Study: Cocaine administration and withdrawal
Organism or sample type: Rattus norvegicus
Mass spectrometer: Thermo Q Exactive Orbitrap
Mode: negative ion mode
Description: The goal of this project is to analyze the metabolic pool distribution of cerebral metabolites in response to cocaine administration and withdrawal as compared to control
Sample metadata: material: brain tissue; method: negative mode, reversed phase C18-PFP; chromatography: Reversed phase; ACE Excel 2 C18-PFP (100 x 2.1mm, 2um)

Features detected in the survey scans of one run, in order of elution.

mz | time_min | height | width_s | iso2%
706.0 | 0.67 | 1.1e4 | 6 | -
343.1 | 0.68 | 3.2e4 | 4 | -
621.8 | 0.68 | 2.5e4 | 4 | -
425.8 | 0.68 | 2.5e4 | 3 | -
707.7 | 0.68 | 2.4e4 | 5 | -
530.1 | 0.68 | 2.1e4 | 3 | -
162.1 | 0.68 | 1.9e4 | 4 | -
616.1 | 0.68 | 1.8e4 | 4 | -
264.1 | 0.68 | 1.7e4 | 2 | -
175.1 | 0.68 | 1.7e4 | 2 | -
484.6 | 0.68 | 1.6e4 | 2 | -
681.9 | 0.68 | 1.6e4 | 6 | -
408.9 | 0.68 | 1.5e4 | 2 | -
462.9 | 0.68 | 1.0e4 | 1 | -
392.0 | 0.69 | 3.2e4 | 4 | -
205.1 | 0.69 | 3.1e4 | 3 | -
590.9 | 0.69 | 3.0e4 | 2 | -
920.9 | 0.69 | 2.9e4 | 6 | -
433.0 | 0.69 | 2.9e4 | 3 | -
375.1 | 0.69 | 2.9e4 | 5 | -
226.0 | 0.69 | 2.7e4 | 2 | -
552.9 | 0.69 | 2.5e4 | 5 | -
754.1 | 0.69 | 2.5e4 | 4 | -
468.7 | 0.69 | 2.4e4 | 3 | -
416.9 | 0.69 | 2.0e4 | 4 | -
151.1 | 0.69 | 2.0e4 | 2 | -
349.1 | 0.69 | 2.0e4 | 4 | -
558.9 | 0.69 | 1.9e4 | 5 | -
274.2 | 0.69 | 1.7e4 | 5 | -
569.0 | 0.69 | 1.6e4 | 4 | -
746.8 | 0.69 | 1.5e4 | 3 | -
259.0 | 0.69 | 1.4e4 | 4 | -
265.1 | 0.69 | 1.1e4 | 1 | -
295.9 | 0.69 | 9.0e3 | 1 | -
189.0 | 0.69 | 3.7e4 | 1 | -
904.9 | 0.69 | 3.0e4 | 4 | -
753.0 | 0.69 | 2.9e4 | 5 | -
920.4 | 0.69 | 2.8e4 | 2 | -
543.9 | 0.69 | 2.8e4 | 4 | -
769.0 | 0.69 | 2.7e4 | 4 | -
730.6 | 0.69 | 2.1e4 | 3 | -
566.0 | 0.69 | 1.9e4 | 3 | -
758.9 | 0.69 | 1.6e4 | 2 | -
953.9 | 0.69 | 9.6e3 | 3 | -
579.8 | 0.69 | 9.0e3 | 2 | -
698.8 | 0.70 | 3.6e4 | 2 | -
704.9 | 0.70 | 3.2e4 | 1 | -
531.0 | 0.70 | 3.1e4 | 5 | -
721.0 | 0.70 | 3.0e4 | 4 | -
883.7 | 0.70 | 2.0e4 | 2 | -
898.3 | 0.70 | 1.8e4 | 3 | -
710.4 | 0.70 | 1.4e4 | 2 | -
324.0 | 0.70 | 7.3e3 | 1 | -
506.1 | 0.70 | 7.2e3 | 1 | -
197.0 | 0.70 | 6.2e3 | 2 | -
669.6 | 0.71 | 3.2e4 | 3 | -
882.2 | 0.71 | 3.0e4 | 3 | -
844.6 | 0.71 | 2.5e4 | 7 | -
675.9 | 0.71 | 1.8e4 | 3 | -
556.0 | 0.71 | 1.3e4 | 2 | -
97.0 | 0.71 | 8.2e3 | 7 | -
192.0 | 0.71 | 6.4e3 | 2 | -
872.9 | 0.71 | 2.4e4 | 2 | -
701.8 | 0.71 | 1.9e4 | 2 | -
533.9 | 0.71 | 1.8e4 | 2 | -
552.1 | 0.71 | 1.6e4 | 2 | -
539.2 | 0.71 | 1.3e4 | 2 | -
843.4 | 0.71 | 1.1e4 | 1 | -
518.1 | 0.71 | 9.3e3 | 3 | -
686.0 | 0.72 | 1.4e4 | 2 | -
877.0 | 0.72 | 1.3e4 | 1 | -
562.3 | 0.72 | 6.0e3 | 4 | -
523.2 | 0.73 | 1.6e4 | 2 | -
697.0 | 0.73 | 1.4e4 | 2 | -
706.9 | 0.73 | 6.8e3 | 3 | -
857.0 | 0.73 | 6.3e3 | 3 | -
671.1 | 0.73 | 3.3e4 | 2 | -
456.0 | 0.73 | 1.1e4 | 2 | -
283.2 | 0.73 | 1.0e4 | 3 | -
206.0 | 0.73 | 8.2e3 | 2 | -
688.3 | 0.73 | 6.5e3 | 3 | -
859.2 | 0.73 | 5.8e3 | 5 | -
606.2 | 0.74 | 6.3e3 | 5 | -
375.1 | 0.75 | 2.6e4 | 2 | -
159.1 | 0.75 | 1.3e4 | 3 | -
367.2 | 0.75 | 1.1e4 | 3 | -
233.1 | 0.75 | 1.6e4 | 3 | -
729.0 | 0.75 | 6.5e3 | 3 | -
365.1 | 0.76 | 2.5e4 | 4 | -
443.0 | 0.76 | 1.5e4 | 5 | -
527.1 | 0.76 | 7.9e3 | 3 | -
421.0 | 0.76 | 6.2e3 | 4 | -
242.2 | 0.76 | 6.0e3 | 4 | -
144.1 | 0.77 | 1.6e4 | 3 | -
479.0 | 0.77 | 1.1e4 | 2 | -
420.0 | 0.77 | 1.1e4 | 2 | -
648.1 | 0.77 | 1.1e4 | 3 | -
448.1 | 0.77 | 6.5e3 | 6 | -
278.2 | 0.78 | 1.8e4 | 2 | -
372.1 | 0.78 | 1.0e4 | 5 | -
